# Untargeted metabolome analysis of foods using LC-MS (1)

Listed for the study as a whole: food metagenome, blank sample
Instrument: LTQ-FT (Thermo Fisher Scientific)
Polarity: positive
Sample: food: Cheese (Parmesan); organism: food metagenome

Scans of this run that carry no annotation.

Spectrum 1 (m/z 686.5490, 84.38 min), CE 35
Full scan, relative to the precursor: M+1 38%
668.495(100);355.380(55);654.937(54);642.818(49);637.783(47);566.297(42);409.370(41);629.328(39);549.637(37);465.316(30)
598.511(25);640.473(24);521.653(22);514.513(22);397.475(22);327.272(20);628.477(19);313.119(16)

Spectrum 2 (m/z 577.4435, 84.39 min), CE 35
461.393(100);349.330(34);405.294(18);411.314(16);377.466(14);352.283(13);550.364(13);433.484(11);393.260(11);382.308(10)
383.458(10);505.374(8);394.265(6);321.165(6);299.253(5);355.356(5);562.406(5);230.121(5)

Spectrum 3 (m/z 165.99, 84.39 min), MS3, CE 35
120.014(100);148.906(8);147.958(3)

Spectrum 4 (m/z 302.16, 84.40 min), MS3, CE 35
274.035(100);120.098(13);284.366(3);191.170(2)

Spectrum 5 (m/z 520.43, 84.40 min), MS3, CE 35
264.378(100);502.505(43);236.257(10);490.347(5);254.277(2);227.695(2);282.187(2)

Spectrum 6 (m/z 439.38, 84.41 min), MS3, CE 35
211.305(100);154.909(90);195.146(35);183.317(30);136.868(28);239.422(22);111.085(20)

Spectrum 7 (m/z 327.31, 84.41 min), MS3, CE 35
154.999(100);126.692(14);82.613(12)

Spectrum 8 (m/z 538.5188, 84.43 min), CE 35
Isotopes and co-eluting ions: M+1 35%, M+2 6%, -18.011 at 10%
520.579(100);519.874(6);296.177(6);521.621(3);530.041(2);479.510(2);405.347(2);364.749(2);221.018(2);419.192(1)
394.279(1);388.474(1);429.053(1);515.190(1);506.955(1);400.666(1);366.935(1);373.437(1)

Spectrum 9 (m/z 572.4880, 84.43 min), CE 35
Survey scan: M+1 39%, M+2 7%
439.372(100);327.318(49);440.501(46);383.288(29);411.394(20);355.333(20);384.401(18);328.345(17);299.336(14);300.338(11)
356.286(6);511.383(2);469.019(2);555.414(1);444.535(1);368.241(1)

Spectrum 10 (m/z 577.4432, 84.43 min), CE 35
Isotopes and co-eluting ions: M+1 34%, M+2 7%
559.249(100);461.446(74);321.199(53);405.311(48);439.444(41);349.272(40);497.727(31);299.363(16);378.262(12);280.981(12)
374.228(11);307.131(9);289.128(9);287.186(8);489.393(8);383.327(8);502.339(8);560.695(8)

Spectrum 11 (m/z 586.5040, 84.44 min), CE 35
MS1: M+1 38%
568.395(100);550.749(62);410.680(49);331.361(45);471.391(41);569.475(33);564.818(27);455.408(24);509.277(19);449.321(16)
544.159(15);500.242(14);533.376(14);379.106(12)

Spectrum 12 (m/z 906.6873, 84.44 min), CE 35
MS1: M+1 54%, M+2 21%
582.416(100);744.242(19);770.702(17);424.808(17);804.524(14);564.567(11);413.974(11);768.431(10);838.143(10);635.328(9)
862.341(9);624.343(9);634.673(8);377.952(8);830.360(6);325.223(6);802.218(5);871.609(4)

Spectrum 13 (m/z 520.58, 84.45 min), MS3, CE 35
502.513(100);264.377(95);490.416(23);236.329(13);294.510(10);250.657(7);203.136(7);282.590(3)

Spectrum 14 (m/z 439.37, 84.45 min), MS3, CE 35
182.565(100);155.091(55);210.872(46);126.973(37);240.372(30)

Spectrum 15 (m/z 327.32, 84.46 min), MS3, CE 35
154.913(100);321.792(27);99.174(25);94.968(16)

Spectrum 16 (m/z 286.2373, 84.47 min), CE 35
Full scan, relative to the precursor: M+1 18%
268.148(100);131.972(61);240.008(33);85.989(4)

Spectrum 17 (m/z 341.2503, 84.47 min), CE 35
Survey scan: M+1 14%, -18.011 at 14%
323.225(100);323.879(4);217.001(3);231.120(3);149.159(2);245.232(2);135.177(2);241.229(2);227.174(1);196.985(1)
147.019(1);283.315(1);151.095(1);269.120(1);187.122(1)

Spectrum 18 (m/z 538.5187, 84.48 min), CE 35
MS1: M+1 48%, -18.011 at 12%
521.401(100);520.787(11);393.765(10);479.197(6);522.036(6);411.373(5);343.097(4);389.095(4);498.220(4);270.979(3)
486.350(3);434.473(3);451.530(2);494.127(2);297.171(2);374.264(2);283.184(2);503.591(2)

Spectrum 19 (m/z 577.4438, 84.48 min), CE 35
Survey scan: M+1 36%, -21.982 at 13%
461.304(100);439.458(72);349.342(43);405.416(33);546.296(28);559.420(23);321.159(19);462.292(16);457.679(13);542.895(13)
383.470(11);518.425(10);380.430(8);293.321(7);451.704(7);517.418(7);446.128(7);415.876(6)

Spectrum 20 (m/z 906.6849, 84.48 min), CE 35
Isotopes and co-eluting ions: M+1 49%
582.659(100);564.590(13);866.411(10);543.267(9);790.962(8);525.043(7);835.665(5);746.945(4);604.996(4);351.325(4)
790.001(4);793.360(3);889.704(3);281.334(3);602.999(3);778.885(2);478.822(2);806.891(2)

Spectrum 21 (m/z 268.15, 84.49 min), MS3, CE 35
240.005(100);165.439(1);250.205(1);227.133(1)

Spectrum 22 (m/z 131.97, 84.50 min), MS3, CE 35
85.888(100)

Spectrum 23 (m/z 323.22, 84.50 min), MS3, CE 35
305.373(100);247.340(40);183.189(32);295.159(21);195.277(18);169.204(18);281.254(12);241.076(12);245.328(11);160.932(11)
267.207(11);197.044(10);191.237(9);233.446(9);287.269(7);293.526(6);279.163(6);130.795(5)

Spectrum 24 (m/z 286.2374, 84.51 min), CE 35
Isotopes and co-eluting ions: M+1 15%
268.053(100);131.954(61);239.965(36);85.994(6)

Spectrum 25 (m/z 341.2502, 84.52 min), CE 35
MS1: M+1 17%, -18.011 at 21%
323.350(100);247.296(7);245.254(4);135.111(3);217.197(2);149.155(2);231.164(2);157.184(2);295.239(2);161.146(2)
299.260(1);163.142(1);277.168(1);237.090(1);121.069(1)

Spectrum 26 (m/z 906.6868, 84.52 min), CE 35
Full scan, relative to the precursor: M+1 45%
582.665(100);747.490(47);369.919(46);744.367(36);518.258(29);817.492(26);391.175(22);863.806(19);257.266(19);879.754(18)
677.010(17);495.554(15);763.562(15);862.423(14);564.684(12);646.612(11);616.851(7)

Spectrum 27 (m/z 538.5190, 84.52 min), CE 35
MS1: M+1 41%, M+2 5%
521.397(100);532.498(8);530.226(6);481.156(6);393.455(5);409.367(4);419.296(4);522.626(3);407.134(3);496.283(2)
332.304(2);503.099(2);530.918(2);498.485(1)

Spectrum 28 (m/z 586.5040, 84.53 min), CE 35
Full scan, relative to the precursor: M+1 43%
551.050(100);416.737(84);297.014(53);342.248(44);524.777(41);516.605(25);511.318(25);321.150(24);537.448(22);479.560(17)
569.444(16);522.156(13);454.126(12)

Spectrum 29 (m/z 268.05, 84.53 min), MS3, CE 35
240.091(100);85.965(6);186.063(1);250.287(1)

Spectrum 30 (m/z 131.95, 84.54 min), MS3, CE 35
86.041(100)

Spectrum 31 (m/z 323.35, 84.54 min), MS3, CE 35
305.325(100);247.358(68);183.103(46);245.387(37);197.334(31);211.182(30);169.404(24);265.359(22);168.778(21);287.384(21)
263.199(21);94.983(19);189.281(16);295.512(15);276.924(15);223.305(14);209.091(13);239.341(13)

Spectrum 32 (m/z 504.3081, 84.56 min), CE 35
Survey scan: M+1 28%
486.335(100);363.319(52);443.296(7);289.221(3);332.382(2);191.042(1);468.285(1)

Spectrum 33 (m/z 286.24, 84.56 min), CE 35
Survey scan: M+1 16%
268.098(100);132.009(50);239.892(29);86.025(4);269.190(2)

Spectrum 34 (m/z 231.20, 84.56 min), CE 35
213.109(100);214.163(15);158.049(11);188.164(10);185.159(6);131.998(3);85.995(3);171.148(3);126.970(2);161.133(1)
189.948(1)

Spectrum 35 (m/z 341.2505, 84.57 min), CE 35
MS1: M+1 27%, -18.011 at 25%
323.246(100);247.147(6);245.166(5);120.910(3);231.179(3);299.309(2);211.159(2);156.981(2);135.053(2);217.154(2)
107.065(2);148.979(2);160.972(2);187.040(2);305.316(1);109.017(1);201.151(1);313.280(1)

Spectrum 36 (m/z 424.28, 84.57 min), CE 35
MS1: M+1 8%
406.283(100);381.242(3);407.124(1);383.216(1)

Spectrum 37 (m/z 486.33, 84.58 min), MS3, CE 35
443.288(100);289.305(30);332.298(22);271.302(20);468.541(5);154.966(5);359.169(2);173.195(2);345.375(2);362.736(2)
387.437(2);191.331(1);322.241(1);177.177(1);285.215(1)

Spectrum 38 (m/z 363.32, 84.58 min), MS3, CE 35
345.531(100);175.262(74);289.386(44);187.267(33);147.226(23);159.227(21);219.363(21);271.388(20);102.870(17);161.218(16)
301.616(15);173.034(12);142.986(12);131.064(11);119.090(11);129.160(10);303.354(10);281.410(10)

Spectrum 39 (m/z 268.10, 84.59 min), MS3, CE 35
240.092(100);157.014(3);86.090(2);250.168(2);143.207(2);258.091(1);247.660(1)

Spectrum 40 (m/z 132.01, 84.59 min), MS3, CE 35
86.035(100);64.734(2)

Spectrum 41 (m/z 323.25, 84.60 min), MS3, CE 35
305.250(100);169.155(65);247.227(65);182.990(43);205.380(28);245.251(26);161.107(25);211.264(24);143.165(24);203.041(22)
197.104(21);295.122(18);257.165(15);124.563(15);287.226(12);279.106(12);223.387(11);153.169(11)

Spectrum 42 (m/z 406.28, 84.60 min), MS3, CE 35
252.368(100);360.627(2)

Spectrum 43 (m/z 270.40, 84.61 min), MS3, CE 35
226.315(100);252.172(65);96.787(33);152.366(14);77.047(8)

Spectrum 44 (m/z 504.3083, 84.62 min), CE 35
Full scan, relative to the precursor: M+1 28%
486.278(100);363.447(57);443.460(9);289.257(6);387.437(2);345.397(1);248.736(1)

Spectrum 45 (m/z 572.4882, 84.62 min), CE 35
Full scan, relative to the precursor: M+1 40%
439.515(100);327.328(81);411.383(40);383.353(31);355.254(26);299.269(20);438.882(8);536.466(2);511.383(1);568.035(1)
535.527(1);397.229(1)

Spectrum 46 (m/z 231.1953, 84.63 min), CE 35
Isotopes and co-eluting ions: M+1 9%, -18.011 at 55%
213.095(100);185.027(6);158.070(5);86.054(2)

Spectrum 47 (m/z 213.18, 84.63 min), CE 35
181.072(100);163.076(25);143.044(2);195.094(2);129.062(1);157.054(1)

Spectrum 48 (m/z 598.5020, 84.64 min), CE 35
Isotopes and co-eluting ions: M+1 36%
465.535(100);355.419(75);409.271(58);381.262(30);327.310(28);581.558(24);299.318(21);437.190(20);580.750(16);545.151(14)
469.661(9);312.226(7);369.393(5);411.457(3);567.348(3);430.456(2);322.834(2)

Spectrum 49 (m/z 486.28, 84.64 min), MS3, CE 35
443.169(100);289.365(89);332.530(30);271.418(24);380.045(21);191.236(21);137.319(14);388.367(12);468.360(12);154.944(12)
288.740(11);177.438(11);320.989(9);373.390(7);420.371(6);303.377(5);181.089(5);457.498(3)

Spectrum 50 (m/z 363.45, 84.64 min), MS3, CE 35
118.794(100);173.541(66);159.065(61);229.159(45);327.413(44);199.305(44);259.554(43);225.334(35);148.819(34);131.082(33)
177.205(32);181.037(28);345.232(28);215.184(26);263.098(25);163.212(22);155.209(22);231.314(21)

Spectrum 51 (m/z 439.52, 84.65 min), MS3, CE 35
137.212(100);239.330(95);211.021(88);154.999(51);226.746(21)

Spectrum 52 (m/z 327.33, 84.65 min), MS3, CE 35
154.898(100);127.009(25);98.987(17);94.789(11);157.000(9);98.334(7);137.060(5)

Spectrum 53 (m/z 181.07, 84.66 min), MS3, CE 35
163.132(100);120.976(5);111.007(5);124.972(5);137.055(4);123.050(4);96.889(3);135.015(3);109.023(3);106.852(3)
80.971(3);138.924(3);92.976(2);94.950(1);82.910(1)

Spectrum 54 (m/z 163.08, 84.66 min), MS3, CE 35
107.029(100);121.097(66);135.049(49);81.028(28);94.926(26);92.852(26);78.950(7);132.966(2);85.004(1)

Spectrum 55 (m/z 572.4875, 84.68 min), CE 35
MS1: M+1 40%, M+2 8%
439.418(100);327.348(62);383.406(47);355.392(22);299.198(19);410.862(4);512.743(2);285.222(1);441.185(1);555.514(1)
553.397(1)

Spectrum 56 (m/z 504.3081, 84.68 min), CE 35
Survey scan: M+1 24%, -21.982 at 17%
486.296(100);363.377(63);443.302(10);379.306(2);189.213(2);441.362(2);214.201(2);473.519(2);145.105(2);459.444(2)
345.659(1)

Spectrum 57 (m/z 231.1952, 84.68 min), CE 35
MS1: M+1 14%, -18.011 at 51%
213.076(100);129.938(9);158.096(2);187.998(2)

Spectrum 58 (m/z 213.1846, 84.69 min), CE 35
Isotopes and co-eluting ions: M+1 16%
181.101(100);163.139(21);195.215(2);142.920(2);157.008(2)

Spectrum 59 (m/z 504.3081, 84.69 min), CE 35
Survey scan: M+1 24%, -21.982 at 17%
487.171(100);364.411(42);363.381(11);487.795(10);254.286(6);444.431(4);479.404(4);441.749(3);446.526(3);231.011(3)
462.486(2);211.256(2);485.788(2);385.444(2);355.399(2);459.411(2);270.251(2);150.852(2)

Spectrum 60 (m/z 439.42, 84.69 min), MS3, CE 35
154.845(100);151.119(54);376.428(40);239.042(36);211.197(29);172.933(12);178.910(10)

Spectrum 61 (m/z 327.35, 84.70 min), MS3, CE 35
154.877(100);98.908(51);127.020(12);137.232(7)

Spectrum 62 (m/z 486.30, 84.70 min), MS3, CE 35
443.425(100);332.363(25);289.243(21);155.099(13);173.053(11);177.159(9);349.142(6);287.418(5)

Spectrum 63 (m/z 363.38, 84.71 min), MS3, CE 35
148.972(100);133.119(53);121.166(51);159.261(41);201.238(37);175.308(33);345.333(32);217.130(30);228.885(28);135.064(26)
147.232(26);271.382(24);307.230(19);189.068(19);275.334(19);123.330(18);187.290(18);289.478(18)

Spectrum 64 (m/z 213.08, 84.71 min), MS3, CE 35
181.187(100);111.161(7);78.870(7);163.105(5)

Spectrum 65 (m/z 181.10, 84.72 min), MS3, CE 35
163.066(100);124.936(7);123.063(5);120.941(5);108.986(5);107.044(4);111.038(4);96.971(4);80.939(3);95.016(3)
135.134(3);82.906(2);138.641(1);137.088(1);70.799(1);93.021(1);139.290(1)

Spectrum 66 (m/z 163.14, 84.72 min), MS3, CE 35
107.043(100);135.012(70);121.010(57);80.928(24);92.880(20);94.939(18);83.008(8);78.786(5);108.878(4);66.848(2)
119.001(2);56.845(1)

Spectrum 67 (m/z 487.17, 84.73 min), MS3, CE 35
444.399(100);443.706(72);161.061(68);190.576(40);290.535(36);332.053(32);344.880(29);321.613(19);288.864(15);271.352(12)
469.537(12);470.891(7)

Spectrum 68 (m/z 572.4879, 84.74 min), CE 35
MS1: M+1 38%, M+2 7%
439.417(100);327.343(80);411.437(33);299.270(20);467.659(5);554.208(4);505.213(1)

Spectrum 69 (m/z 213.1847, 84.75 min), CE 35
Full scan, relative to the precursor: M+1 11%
181.106(100);163.084(22);156.976(2);195.122(2);142.963(1);129.118(1)

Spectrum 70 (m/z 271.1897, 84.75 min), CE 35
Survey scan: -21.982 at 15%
98.952(100);253.216(35);235.196(26);156.903(6);134.951(4);137.000(4);211.122(4);173.060(2);212.805(2);169.025(2)
171.136(2);229.131(2);243.032(1);126.905(1);143.150(1)

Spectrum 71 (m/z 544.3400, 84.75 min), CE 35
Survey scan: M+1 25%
526.507(100);184.102(64);523.046(6);497.539(3);484.255(3);385.772(3);303.980(3);494.245(2);253.098(2);527.770(2)
439.710(1);406.913(1);254.776(1)

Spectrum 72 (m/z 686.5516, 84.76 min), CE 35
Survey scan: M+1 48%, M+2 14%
549.578(100);355.432(84);381.449(61);521.655(59);383.353(59);650.512(58);527.682(55);398.329(48);425.670(46);309.097(46)
668.570(36);566.469(33);409.380(32);437.493(31);477.086(30);343.395(28);266.152(28);356.323(25)

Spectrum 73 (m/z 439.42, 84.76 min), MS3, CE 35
154.927(100);211.120(60);182.982(58);199.447(57);193.077(13);158.261(13);220.895(9)

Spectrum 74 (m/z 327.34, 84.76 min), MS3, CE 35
154.942(100);229.089(23);94.986(9);98.918(9)
